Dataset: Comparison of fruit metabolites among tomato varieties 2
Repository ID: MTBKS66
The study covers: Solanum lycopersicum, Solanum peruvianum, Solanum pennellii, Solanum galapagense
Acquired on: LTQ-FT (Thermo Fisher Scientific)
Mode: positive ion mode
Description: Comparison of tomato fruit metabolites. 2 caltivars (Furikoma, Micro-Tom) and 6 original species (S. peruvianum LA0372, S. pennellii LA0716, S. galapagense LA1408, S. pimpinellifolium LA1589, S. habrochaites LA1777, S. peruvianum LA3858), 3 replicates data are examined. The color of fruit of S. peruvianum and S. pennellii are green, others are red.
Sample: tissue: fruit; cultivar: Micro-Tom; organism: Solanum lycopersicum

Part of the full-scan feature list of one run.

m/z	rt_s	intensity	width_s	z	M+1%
785.582	2436	1.1e4	38	-	-
1495.792	2436	9.7e3	41	-	-
714.510	2436	9.1e3	24	-	-
376.051	2436	8.2e3	14	-	-
494.325	2440	2.5e4	14	-	-
1141.667	2440	1.2e4	42	-	-
541.617	2440	1.1e4	32	-	-
540.622	2440	8.1e3	52	-	-
810.605	2440	6.4e3	19	-	-
377.044	2441	6.8e4	7	-	-
381.037	2441	2.3e4	19	-	-
545.946	2443	1.6e4	26	-	-
788.613	2443	1.4e4	43	-	-
698.486	2443	1.3e4	45	-	-
1132.743	2443	9.7e3	12	-	-
198.186	2443	7.4e3	30	-	-
235.179	2445	6.7e4	14	-	-
378.040	2445	4.1e4	14	-	-
339.346	2445	2.4e4	12	-	-
308.001	2445	1.8e4	59	-	-
269.808	2447	1.0e4	23	-	-
539.626	2447	8.9e3	16	-	-
142.098	2448	1.7e4	18	-	-
541.274	2448	8.3e3	28	-	-
1119.734	2450	3.1e4	289	-	-
266.233	2450	3.1e4	38	-	-
381.036	2450	2.9e4	28	-	-
235.176	2450	8.8e3	44	-	-
379.030	2450	5.1e3	28	-	-
249.206	2452	2.4e4	14	-	-
382.030	2452	1.5e4	10	-	-
541.618	2452	1.1e4	12	-	-
539.616	2454	1.1e4	23	-	-
309.998	2455	1.8e4	33	-	-
609.239	2455	5.9e3	17	-	-
308.002	2457	1.6e4	12	-	-
469.348	2457	8.9e3	67	-	-
376.050	2457	7.6e3	23	-	-
1118.688	2459	1.2e4	39	-	-
810.383	2459	1.2e4	21	-	-
761.572	2459	9.8e3	49	-	-
818.918	2461	1.3e4	77	-	-
797.594	2461	8.2e3	18	-	-
1124.646	2461	7.8e3	36	-	-
480.310	2464	2.9e4	12	-	-
757.561	2464	1.6e4	93	-	-
1495.801	2464	1.2e4	26	-	-
788.589	2464	8.1e3	12	-	-
1119.690	2464	5.8e3	12	-	-
610.305	2464	5.3e3	14	-	-
249.206	2466	2.6e4	35	-	-
786.585	2466	2.2e4	26	-	-
1103.709	2466	1.4e4	112	-	-
545.946	2466	1.1e4	19	-	-
798.549	2466	1.1e4	33	-	-
760.617	2466	5.8e3	22	-	-
818.417	2468	1.3e4	101	-	-
327.272	2469	1.1e4	58	-	-
1120.738	2469	9.5e3	33	-	-
782.504	2469	7.9e3	76	-	-
1139.614	2469	7.0e3	12	-	-
786.621	2469	6.0e3	16	-	-
760.569	2471	2.0e4	54	-	-
540.957	2471	7.3e3	44	-	-
541.617	2473	1.1e4	22	-	-
339.346	2475	4.2e4	23	-	-
781.562	2475	7.7e3	15	-	-
610.215	2475	5.9e3	38	-	-
783.608	2475	5.1e3	22	-	-
309.998	2476	1.5e4	8	-	-
381.036	2478	1.8e4	8	-	-
1141.666	2478	1.4e4	19	-	-
610.296	2478	1.3e4	77	-	-
1123.643	2478	1.2e4	64	-	-
239.212	2478	9.0e3	18	-	-
311.995	2478	8.8e3	10	-	-
797.593	2478	5.7e3	10	-	-
798.569	2480	4.0e4	73	1	49
266.233	2480	2.8e4	7	-	-
810.384	2480	1.1e4	38	-	-
309.998	2481	1.7e4	7	-	-
761.561	2481	6.0e3	21	-	-
810.953	2483	5.3e3	16	-	-
338.339	2485	3.5e4	71	1	26
378.039	2486	4.8e4	64	-	-
787.590	2486	1.7e4	17	-	-
540.939	2486	1.6e4	27	-	-
783.592	2486	1.6e4	23	-	-
785.583	2486	1.2e4	13	-	-
381.036	2488	2.5e4	20	-	-
309.998	2488	2.2e4	20	-	-
611.277	2488	9.6e3	10	-	-
338.378	2488	4.4e3	15	-	-
1119.693	2489	7.4e3	11	-	-
760.442	2491	1.0e4	28	-	-
376.023	2491	8.6e3	47	-	-
786.628	2491	5.2e3	7	-	-
339.346	2493	4.8e4	46	-	-
917.626	2493	8.6e3	10	-	-
810.606	2493	7.3e3	18	-	-
